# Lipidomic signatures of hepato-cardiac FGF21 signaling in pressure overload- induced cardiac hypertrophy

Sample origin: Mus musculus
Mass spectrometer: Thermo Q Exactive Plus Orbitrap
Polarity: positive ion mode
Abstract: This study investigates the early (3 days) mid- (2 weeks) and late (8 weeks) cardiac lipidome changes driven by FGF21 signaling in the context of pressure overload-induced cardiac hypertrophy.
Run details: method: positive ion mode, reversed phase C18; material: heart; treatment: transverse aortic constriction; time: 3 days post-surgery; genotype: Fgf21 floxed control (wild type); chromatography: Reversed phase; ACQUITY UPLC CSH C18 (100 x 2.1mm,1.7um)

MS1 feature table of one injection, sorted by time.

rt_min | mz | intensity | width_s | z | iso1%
6.22 | 845.527 | 2.2e5 | 5 | - | -
6.22 | 513.842 | 1.4e5 | 18 | - | -
6.22 | 388.268 | 1.1e5 | 29 | - | -
6.25 | 525.045 | 3.8e5 | 6 | - | -
6.31 | 911.559 | 1.1e6 | 5 | - | -
6.31 | 188.108 | 3.8e5 | 9 | - | -
6.34 | 226.119 | 3.0e5 | 13 | - | -
6.36 | 805.575 | 8.9e5 | 11 | - | -
6.36 | 202.016 | 5.3e5 | 8 | - | -
6.37 | 560.901 | 5.2e5 | 8 | - | -
6.37 | 201.514 | 4.3e5 | 11 | - | -
6.39 | 201.763 | 1.5e6 | 6 | - | -
6.39 | 764.557 | 1.3e6 | 16 | - | -
6.39 | 807.316 | 1.2e6 | 13 | - | -
6.39 | 805.810 | 1.0e6 | 11 | - | -
6.41 | 584.297 | 4.4e5 | 7 | - | -
6.43 | 820.581 | 6.9e5 | 14 | - | -
6.44 | 756.554 | 1.1e6 | 25 | - | -
6.44 | 718.518 | 6.0e5 | 4 | - | -
6.44 | 802.539 | 5.0e5 | 4 | - | -
6.44 | 848.614 | 3.1e5 | 5 | - | -
6.44 | 422.761 | 2.8e5 | 8 | - | -
6.44 | 228.232 | 2.2e5 | 5 | - | -
6.46 | 829.553 | 1.7e6 | 7 | - | -
6.46 | 780.554 | 8.5e5 | 10 | 1 | 48
6.46 | 718.537 | 5.0e5 | 7 | - | -
6.46 | 204.974 | 1.7e5 | 11 | - | -
6.48 | 817.592 | 6.2e5 | 7 | - | -
6.48 | 566.287 | 2.2e5 | 7 | - | -
6.48 | 204.981 | 2.0e5 | 9 | - | -
6.50 | 817.587 | 5.0e5 | 9 | - | -
6.50 | 577.518 | 4.0e5 | 11 | 1 | 46
6.50 | 346.309 | 1.6e5 | 5 | - | -
6.51 | 790.538 | 8.2e5 | 8 | 1 | 52
6.51 | 802.574 | 4.6e5 | 16 | - | -
6.51 | 722.511 | 3.3e5 | 5 | - | -
6.51 | 204.852 | 2.7e5 | 11 | - | -
6.51 | 849.572 | 2.2e5 | 6 | - | -
6.51 | 239.148 | 1.8e5 | 17 | - | -
6.51 | 208.268 | 1.3e5 | 10 | - | -
6.51 | 369.351 | 1.2e5 | 11 | - | -
6.51 | 205.099 | 1.1e5 | 8 | - | -
6.51 | 222.148 | 7.4e4 | 15 | - | -
6.53 | 204.855 | 4.7e5 | 11 | - | -
6.53 | 814.535 | 3.6e5 | 9 | 1 | 63
6.53 | 204.977 | 2.6e5 | 11 | - | -
6.53 | 768.552 | 2.1e5 | 12 | - | -
6.53 | 204.983 | 2.1e5 | 7 | - | -
6.53 | 199.180 | 2.1e5 | 37 | - | -
6.53 | 150.127 | 2.0e5 | 21 | - | -
6.53 | 854.542 | 1.6e5 | 10 | - | -
6.53 | 176.128 | 1.3e5 | 14 | - | -
6.53 | 222.112 | 1.0e5 | 14 | - | -
6.53 | 205.103 | 9.8e4 | 9 | - | -
6.55 | 854.563 | 1.9e6 | 10 | 1 | 47
6.55 | 368.424 | 2.4e5 | 32 | - | -
6.55 | 208.270 | 2.2e5 | 7 | - | -
6.55 | 776.558 | 2.0e5 | 12 | - | -
6.55 | 829.535 | 2.0e5 | 11 | - | -
6.55 | 821.591 | 1.9e5 | 9 | - | -
6.55 | 482.404 | 1.6e5 | 24 | - | -
6.55 | 205.105 | 1.4e5 | 9 | - | -
6.55 | 396.331 | 1.2e5 | 16 | - | -
6.55 | 394.352 | 1.2e5 | 10 | - | -
6.55 | 730.537 | 1.0e5 | 14 | - | -
6.55 | 184.985 | 1.0e5 | 6 | - | -
6.57 | 752.520 | 3.4e5 | 11 | - | -
6.57 | 753.526 | 2.7e5 | 5 | - | -
6.57 | 163.075 | 2.0e5 | 20 | - | -
6.57 | 870.540 | 2.0e5 | 9 | - | -
6.57 | 796.577 | 1.9e5 | 4 | - | -
6.57 | 438.378 | 1.3e5 | 18 | - | -
6.57 | 305.302 | 9.6e4 | 13 | - | -
6.58 | 842.603 | 1.8e5 | 9 | - | -
6.58 | 302.304 | 1.1e5 | 13 | - | -
6.58 | 300.144 | 9.0e4 | 4 | - | -
6.60 | 651.534 | 1.6e6 | 19 | 1 | 41
6.60 | 194.117 | 2.8e5 | 12 | - | -
6.60 | 195.138 | 8.2e4 | 12 | - | -
6.62 | 659.491 | 9.4e5 | 10 | 2 | 85
6.62 | 774.544 | 5.0e5 | 7 | - | -
6.62 | 831.554 | 3.6e5 | 17 | - | -
6.62 | 923.648 | 3.5e5 | 13 | 1 | 73
6.62 | 195.122 | 2.2e5 | 30 | - | -
6.62 | 702.507 | 1.5e5 | 7 | - | -
6.62 | 706.585 | 1.4e5 | 9 | - | -
6.62 | 153.138 | 1.3e5 | 9 | - | -
6.62 | 690.543 | 1.1e5 | 14 | - | -
6.62 | 362.368 | 1.1e5 | 14 | - | -
6.62 | 714.508 | 1.1e5 | 4 | - | -
6.62 | 184.180 | 9.8e4 | 11 | - | -
6.64 | 167.154 | 6.7e5 | 42 | - | -
6.64 | 439.996 | 4.8e5 | 8 | 3 | 86
6.64 | 661.527 | 2.1e5 | 8 | 1 | 38
6.64 | 1317.974 | 2.1e5 | 9 | 1 | 67
6.64 | 793.721 | 2.0e5 | 9 | - | -
6.64 | 876.622 | 1.7e5 | 7 | - | -
6.64 | 672.497 | 1.6e5 | 6 | - | -
6.64 | 817.554 | 1.5e5 | 6 | - | -
6.64 | 185.983 | 1.5e5 | 14 | - | -
6.64 | 283.174 | 1.1e5 | 14 | - | -
6.64 | 274.164 | 8.9e4 | 9 | - | -
6.64 | 211.132 | 6.9e4 | 11 | - | -
6.65 | 804.592 | 8.5e5 | 14 | 1 | 46
6.65 | 890.638 | 8.2e5 | 12 | 1 | 57
6.65 | 536.165 | 8.1e5 | 7 | 1 | 34
6.65 | 858.522 | 7.3e5 | 9 | 1 | 43
6.65 | 865.625 | 6.9e5 | 10 | - | -
6.65 | 911.574 | 3.9e5 | 11 | 1 | 55
6.65 | 589.518 | 2.5e5 | 11 | - | -
6.65 | 937.663 | 1.9e5 | 8 | - | -
6.65 | 747.542 | 1.9e5 | 7 | - | -
6.65 | 300.201 | 1.5e5 | 15 | - | -
6.65 | 791.710 | 1.5e5 | 6 | - | -
6.65 | 514.534 | 1.3e5 | 18 | - | -
6.65 | 318.190 | 9.9e4 | 8 | - | -
6.65 | 805.816 | 9.5e4 | 5 | - | -
6.65 | 230.247 | 8.9e4 | 14 | - | -
6.65 | 678.544 | 8.2e4 | 6 | - | -
6.65 | 520.508 | 6.9e4 | 6 | - | -
6.65 | 474.284 | 6.9e4 | 8 | - | -
6.65 | 302.195 | 6.8e4 | 7 | - | -
6.68 | 164.143 | 4.1e5 | 37 | - | -
6.68 | 850.605 | 3.5e5 | 8 | - | -
6.68 | 862.557 | 2.1e5 | 9 | - | -
6.68 | 792.715 | 2.0e5 | 9 | - | -
6.68 | 864.602 | 1.6e5 | 11 | - | -
6.68 | 344.227 | 1.5e5 | 15 | - | -
6.68 | 162.076 | 1.4e5 | 18 | - | -
6.68 | 152.107 | 1.4e5 | 17 | - | -
6.68 | 178.122 | 1.3e5 | 20 | - | -
6.68 | 824.614 | 1.2e5 | 10 | - | -
6.68 | 196.133 | 1.0e5 | 8 | - | -
6.68 | 167.118 | 9.6e4 | 8 | - | -
6.68 | 374.253 | 8.7e4 | 7 | - | -
6.68 | 168.102 | 8.7e4 | 8 | - | -
6.68 | 362.216 | 7.0e4 | 7 | - | -
6.70 | 224.128 | 1.5e6 | 20 | 1 | 12
6.70 | 186.058 | 4.7e5 | 16 | - | -
6.70 | 790.605 | 3.4e5 | 6 | 1 | 51
6.70 | 754.535 | 3.0e5 | 6 | - | -
6.70 | 1464.096 | 2.1e5 | 6 | 1 | 135
6.70 | 158.154 | 1.5e5 | 16 | - | -
6.70 | 286.310 | 1.1e5 | 6 | - | -
6.70 | 167.106 | 7.3e4 | 12 | - | -
6.70 | 659.543 | 6.8e4 | 11 | - | -
6.72 | 830.550 | 5.7e5 | 13 | - | -
6.72 | 171.149 | 5.3e5 | 34 | - | -
6.72 | 909.545 | 4.2e5 | 8 | - | -
6.72 | 769.584 | 1.8e5 | 14 | - | -
6.72 | 338.341 | 1.7e5 | 20 | - | -
6.72 | 424.487 | 1.6e5 | 22 | - | -
6.72 | 170.173 | 9.6e4 | 8 | - | -
6.72 | 282.279 | 8.0e4 | 6 | - | -
6.72 | 452.394 | 7.4e4 | 11 | - | -
6.74 | 818.604 | 1.1e6 | 8 | 1 | 53
6.74 | 752.559 | 6.7e5 | 10 | 1 | 56
6.74 | 932.619 | 5.1e5 | 10 | - | -
6.74 | 884.615 | 4.9e5 | 10 | 1 | 62
6.74 | 946.637 | 4.3e5 | 6 | - | -
6.74 | 194.117 | 4.0e5 | 8 | - | -
6.74 | 974.667 | 3.7e5 | 7 | 1 | 60
6.74 | 988.683 | 3.5e5 | 5 | 1 | 46
6.74 | 740.557 | 3.1e5 | 9 | 1 | 48
6.74 | 872.680 | 3.0e5 | 6 | - | -
6.74 | 863.560 | 2.4e5 | 8 | - | -
6.74 | 774.580 | 2.1e5 | 10 | 1 | 48
6.74 | 880.589 | 2.1e5 | 3 | - | -
6.74 | 604.537 | 2.0e5 | 5 | - | -
6.74 | 816.553 | 2.0e5 | 10 | - | -
6.75 | 341.304 | 9.6e5 | 9 | 1 | 23
6.75 | 1496.065 | 5.4e5 | 14 | 1 | 81
6.75 | 645.544 | 4.5e5 | 7 | 1 | 43
6.75 | 583.323 | 3.9e5 | 7 | - | -
6.75 | 361.273 | 3.4e5 | 11 | - | -
6.75 | 778.538 | 3.2e5 | 15 | 1 | 37
6.75 | 755.606 | 2.1e5 | 8 | - | -
6.78 | 603.292 | 2.9e5 | 6 | - | -
6.78 | 528.410 | 2.0e5 | 30 | - | -
6.81 | 840.620 | 1.1e6 | 14 | 1 | 46
6.81 | 623.475 | 6.0e5 | 9 | - | -
6.81 | 623.489 | 3.5e5 | 9 | - | -
6.81 | 624.467 | 3.1e5 | 14 | - | -
6.81 | 623.465 | 3.0e5 | 14 | - | -
6.81 | 625.489 | 2.7e5 | 9 | - | -
6.81 | 765.216 | 2.2e5 | 9 | - | -
6.85 | 653.550 | 1.8e6 | 9 | 1 | 41
6.85 | 851.625 | 1.7e6 | 9 | 1 | 67
6.85 | 865.641 | 1.4e6 | 9 | 1 | 57
6.85 | 930.604 | 1.4e6 | 11 | 1 | 65
6.85 | 193.366 | 1.1e6 | 9 | - | -
6.85 | 624.477 | 8.3e5 | 12 | - | -
6.85 | 195.767 | 7.8e5 | 11 | - | -
6.85 | 840.572 | 6.9e5 | 13 | 1 | 47
6.85 | 798.539 | 6.8e5 | 9 | 1 | 41
6.85 | 193.364 | 6.6e5 | 9 | - | -
6.85 | 193.489 | 6.4e5 | 9 | - | -
6.85 | 195.764 | 5.2e5 | 9 | - | -
6.85 | 193.494 | 4.7e5 | 7 | - | -
6.85 | 193.491 | 4.4e5 | 7 | - | -
6.85 | 783.284 | 4.2e5 | 12 | - | -
6.85 | 191.255 | 3.3e5 | 9 | - | -
6.85 | 193.487 | 3.1e5 | 9 | - | -
6.85 | 415.210 | 2.8e5 | 13 | - | -
6.85 | 624.490 | 2.7e5 | 11 | - | -
6.88 | 866.623 | 1.4e6 | 8 | 1 | 48
6.88 | 804.551 | 1.0e6 | 20 | 1 | 64
6.88 | 913.578 | 6.2e5 | 12 | 1 | 53
6.88 | 786.503 | 6.0e5 | 15 | - | -
6.88 | 781.844 | 3.7e5 | 7 | - | -
6.90 | 818.564 | 5.2e5 | 13 | 1 | 48
6.90 | 1486.022 | 3.6e5 | 6 | - | -
6.90 | 658.540 | 2.3e5 | 29 | - | -
6.90 | 371.315 | 1.9e5 | 28 | - | -
6.93 | 551.503 | 4.4e5 | 11 | 1 | 36
6.93 | 198.854 | 4.4e5 | 7 | - | -
6.93 | 850.559 | 3.7e5 | 12 | - | -
6.93 | 198.851 | 2.5e5 | 7 | - | -
6.93 | 198.976 | 2.1e5 | 7 | - | -
6.93 | 383.366 | 2.1e5 | 5 | - | -
6.93 | 728.524 | 1.9e5 | 5 | - | -
6.93 | 239.148 | 1.4e5 | 7 | - | -
6.94 | 768.591 | 1.5e6 | 12 | 1 | 53
6.94 | 391.283 | 2.4e5 | 29 | - | -
6.94 | 196.634 | 1.6e5 | 6 | - | -
6.97 | 536.503 | 3.4e5 | 5 | - | -
6.97 | 664.491 | 1.7e5 | 5 | - | -
6.97 | 196.632 | 1.5e5 | 5 | - | -
6.99 | 754.572 | 5.9e5 | 8 | - | -
6.99 | 199.871 | 3.6e5 | 5 | - | -
6.99 | 619.438 | 3.2e5 | 5 | 3 | 139
6.99 | 484.384 | 2.4e5 | 9 | - | -
6.99 | 464.830 | 2.4e5 | 9 | - | -
6.99 | 344.227 | 2.2e5 | 10 | - | -
6.99 | 202.269 | 2.0e5 | 10 | - | -
6.99 | 199.996 | 1.7e5 | 5 | - | -
7.01 | 877.640 | 1.2e6 | 9 | 1 | 76
7.01 | 891.657 | 9.4e5 | 10 | 1 | 68
7.01 | 880.568 | 8.5e5 | 8 | 1 | 46
7.01 | 812.516 | 6.2e5 | 7 | 1 | 62
7.01 | 649.481 | 3.7e5 | 7 | - | -
7.01 | 682.561 | 3.6e5 | 7 | - | -
7.01 | 717.590 | 3.5e5 | 7 | - | -
7.01 | 863.543 | 3.2e5 | 7 | - | -
7.01 | 199.868 | 2.1e5 | 6 | - | -
7.01 | 746.515 | 2.0e5 | 6 | - | -
7.03 | 700.570 | 1.2e6 | 7 | 1 | 55
7.03 | 736.585 | 7.8e5 | 12 | 1 | 49
7.03 | 339.289 | 5.2e5 | 12 | - | -
7.05 | 185.076 | 5.3e5 | 9 | - | -
7.05 | 279.158 | 2.3e5 | 61 | - | -
7.07 | 650.495 | 4.0e5 | 16 | - | -
7.07 | 313.273 | 2.9e5 | 14 | - | -
7.07 | 650.476 | 2.1e5 | 9 | - | -
7.08 | 751.541 | 6.1e5 | 12 | - | -
7.08 | 795.588 | 5.3e5 | 13 | - | -
7.08 | 659.492 | 2.8e5 | 11 | - | -
7.08 | 193.706 | 2.0e5 | 13 | - | -
7.08 | 197.765 | 2.0e5 | 11 | - | -
7.12 | 720.553 | 1.5e6 | 13 | - | -
7.12 | 193.580 | 1.0e6 | 8 | - | -
7.12 | 193.577 | 5.5e5 | 9 | - | -
7.12 | 828.653 | 4.8e5 | 7 | - | -
7.12 | 193.709 | 3.9e5 | 9 | - | -
7.12 | 759.252 | 3.8e5 | 11 | - | -
7.12 | 197.767 | 3.6e5 | 8 | - | -
7.12 | 226.120 | 3.2e5 | 12 | - | -
7.12 | 729.525 | 2.8e5 | 9 | - | -
7.12 | 193.829 | 1.4e5 | 9 | - | -
7.15 | 835.585 | 1.2e6 | 11 | 1 | 27
7.15 | 189.767 | 6.0e5 | 8 | - | -
7.15 | 189.765 | 2.9e5 | 10 | - | -
7.15 | 193.699 | 2.0e5 | 11 | - | -
7.15 | 438.378 | 1.4e5 | 28 | - | -
7.20 | 517.884 | 2.7e5 | 7 | - | -
7.20 | 300.201 | 1.2e5 | 29 | - | -
7.22 | 698.512 | 3.9e5 | 11 | - | -
7.22 | 865.650 | 3.1e5 | 5 | - | -
7.22 | 769.556 | 2.5e5 | 10 | - | -
7.24 | 430.380 | 1.9e6 | 9 | 1 | 36
7.24 | 690.506 | 5.3e5 | 16 | 1 | 59
7.24 | 710.512 | 4.7e5 | 9 | 1 | 43
7.24 | 433.328 | 3.0e5 | 7 | - | -
7.24 | 1483.088 | 2.7e5 | 7 | - | -
7.24 | 754.575 | 1.4e5 | 11 | - | -
7.26 | 224.128 | 9.4e5 | 15 | - | -
7.26 | 867.565 | 3.7e5 | 13 | 1 | 56
7.26 | 884.614 | 2.4e5 | 11 | - | -
7.26 | 619.438 | 2.3e5 | 24 | 3 | 152
7.26 | 743.578 | 2.2e5 | 13 | - | -
7.26 | 796.521 | 2.1e5 | 7 | - | -
7.26 | 165.091 | 1.5e5 | 6 | - | -
7.26 | 837.528 | 1.3e5 | 13 | - | -
7.26 | 432.279 | 9.9e4 | 28 | - | -
7.26 | 620.441 | 8.2e4 | 6 | - | -
7.28 | 653.541 | 2.8e5 | 10 | - | -
7.28 | 937.662 | 2.2e5 | 14 | - | -
7.28 | 850.539 | 2.1e5 | 10 | - | -
7.28 | 195.122 | 1.9e5 | 13 | - | -
7.28 | 827.560 | 1.7e5 | 14 | - | -
7.28 | 929.154 | 1.5e5 | 6 | - | -
7.28 | 877.640 | 1.5e5 | 5 | - | -
7.28 | 465.081 | 1.5e5 | 17 | - | -
7.28 | 396.331 | 1.5e5 | 11 | - | -
7.29 | 824.577 | 5.3e5 | 9 | 1 | 57
7.29 | 1498.082 | 4.6e5 | 9 | 1 | 44
7.29 | 1475.148 | 1.8e5 | 5 | 1 | 121
7.29 | 526.431 | 1.3e5 | 19 | - | -
7.29 | 755.607 | 1.2e5 | 11 | - | -
7.29 | 614.483 | 8.4e4 | 8 | - | -
7.30 | 850.557 | 1.1e6 | 14 | 1 | 60
7.30 | 842.565 | 6.1e5 | 10 | 1 | 34
7.30 | 620.107 | 2.3e5 | 10 | - | -
7.30 | 464.830 | 2.0e5 | 7 | - | -
7.30 | 192.981 | 8.0e4 | 8 | - | -
7.32 | 652.538 | 9.3e5 | 11 | - | -
7.32 | 874.642 | 1.7e5 | 9 | - | -
7.32 | 170.173 | 1.0e5 | 10 | - | -
7.32 | 256.263 | 8.4e4 | 23 | - | -
7.32 | 180.102 | 6.9e4 | 9 | - | -
7.34 | 826.557 | 3.4e5 | 15 | - | -
7.34 | 558.383 | 3.0e5 | 8 | - | -
7.34 | 731.607 | 2.5e5 | 9 | - | -
7.34 | 748.585 | 2.2e5 | 8 | - | -
7.34 | 783.858 | 1.9e5 | 5 | - | -
7.34 | 878.639 | 1.8e5 | 16 | - | -
7.34 | 813.528 | 1.7e5 | 5 | - | -
7.34 | 192.852 | 1.6e5 | 13 | - | -
7.34 | 200.569 | 1.5e5 | 6 | - | -
7.34 | 192.850 | 1.2e5 | 8 | - | -
7.34 | 156.138 | 1.1e5 | 22 | - | -
7.34 | 486.355 | 1.1e5 | 25 | - | -
7.34 | 200.085 | 9.8e4 | 7 | - | -
7.34 | 200.698 | 7.0e4 | 5 | - | -
7.34 | 190.517 | 6.9e4 | 4 | - | -
7.36 | 1480.035 | 1.1e6 | 7 | 1 | 98
7.36 | 599.503 | 7.4e5 | 7 | 1 | 44
7.36 | 690.543 | 5.6e5 | 10 | 1 | 36
7.36 | 827.626 | 3.8e5 | 6 | 1 | 60
7.36 | 762.600 | 3.8e5 | 7 | 1 | 41
7.36 | 749.616 | 3.4e5 | 10 | 1 | 41
7.36 | 730.575 | 3.2e5 | 15 | 1 | 52
7.36 | 841.639 | 2.6e5 | 7 | - | -
7.36 | 196.270 | 2.1e5 | 7 | - | -
7.36 | 196.268 | 1.1e5 | 9 | - | -
7.38 | 150.127 | 2.1e5 | 85 | - | -
7.38 | 928.653 | 1.9e5 | 15 | - | -
7.38 | 486.502 | 1.7e5 | 35 | - | -
7.38 | 185.983 | 1.5e5 | 25 | - | -
7.38 | 781.595 | 1.5e5 | 15 | - | -
7.38 | 823.543 | 1.3e5 | 9 | - | -
7.38 | 723.514 | 1.3e5 | 8 | - | -
7.38 | 282.278 | 8.7e4 | 61 | - | -
7.38 | 751.543 | 8.5e4 | 5 | - | -
7.39 | 842.636 | 5.7e5 | 13 | 1 | 60
7.39 | 171.185 | 5.5e5 | 28 | - | -
7.39 | 762.503 | 2.7e5 | 9 | 1 | 63
7.39 | 805.554 | 2.4e5 | 12 | - | -
7.39 | 837.071 | 1.8e5 | 14 | - | -
7.39 | 754.537 | 9.9e4 | 11 | - | -
7.39 | 346.222 | 9.4e4 | 21 | - | -
7.39 | 496.420 | 7.5e4 | 18 | - | -
7.39 | 167.106 | 7.2e4 | 11 | - | -
7.40 | 852.608 | 2.0e5 | 11 | - | -
7.40 | 346.310 | 1.6e5 | 18 | - | -
7.40 | 737.531 | 1.2e5 | 21 | - | -
7.40 | 1460.063 | 9.4e4 | 6 | 1 | 91
7.40 | 704.514 | 8.1e4 | 8 | - | -
7.41 | 787.577 | 1.2e6 | 11 | 1 | 15
7.41 | 814.551 | 1.5e5 | 8 | - | -
7.41 | 558.718 | 1.5e5 | 15 | - | -
7.41 | 394.352 | 9.8e4 | 17 | - | -
7.41 | 153.091 | 9.4e4 | 60 | - | -
7.41 | 197.141 | 7.7e4 | 10 | - | -
7.43 | 788.524 | 5.1e5 | 15 | 1 | 60
7.43 | 837.573 | 1.8e5 | 12 | - | -
7.43 | 1478.111 | 1.6e5 | 8 | 1 | 79
7.43 | 778.574 | 1.2e5 | 5 | - | -
7.43 | 318.190 | 1.1e5 | 23 | - | -
7.43 | 885.618 | 7.7e4 | 9 | - | -
7.45 | 790.522 | 1.2e6 | 7 | - | -
7.45 | 736.528 | 3.3e5 | 15 | - | -
7.45 | 929.154 | 1.3e5 | 16 | - | -
7.45 | 495.382 | 1.2e5 | 11 | - | -
7.45 | 513.842 | 9.8e4 | 17 | - | -
7.45 | 227.127 | 7.5e4 | 17 | - | -
7.47 | 817.554 | 6.5e5 | 8 | 1 | 26
7.47 | 468.663 | 3.6e5 | 7 | 3 | 75
7.47 | 1403.975 | 1.6e5 | 9 | 1 | 87
7.47 | 195.122 | 1.6e5 | 26 | - | -
7.47 | 197.142 | 1.1e5 | 8 | - | -
7.47 | 179.106 | 8.8e4 | 57 | - | -
7.47 | 474.284 | 6.8e4 | 11 | - | -
7.49 | 702.492 | 7.2e5 | 9 | 2 | 88
7.49 | 831.550 | 1.1e5 | 13 | - | -
7.52 | 814.570 | 1.9e6 | 11 | 1 | 50
7.52 | 494.881 | 1.9e5 | 11 | - | -
7.52 | 1486.081 | 1.8e5 | 9 | 1 | 89
7.52 | 152.107 | 1.5e5 | 67 | - | -
7.52 | 769.593 | 1.3e5 | 17 | - | -
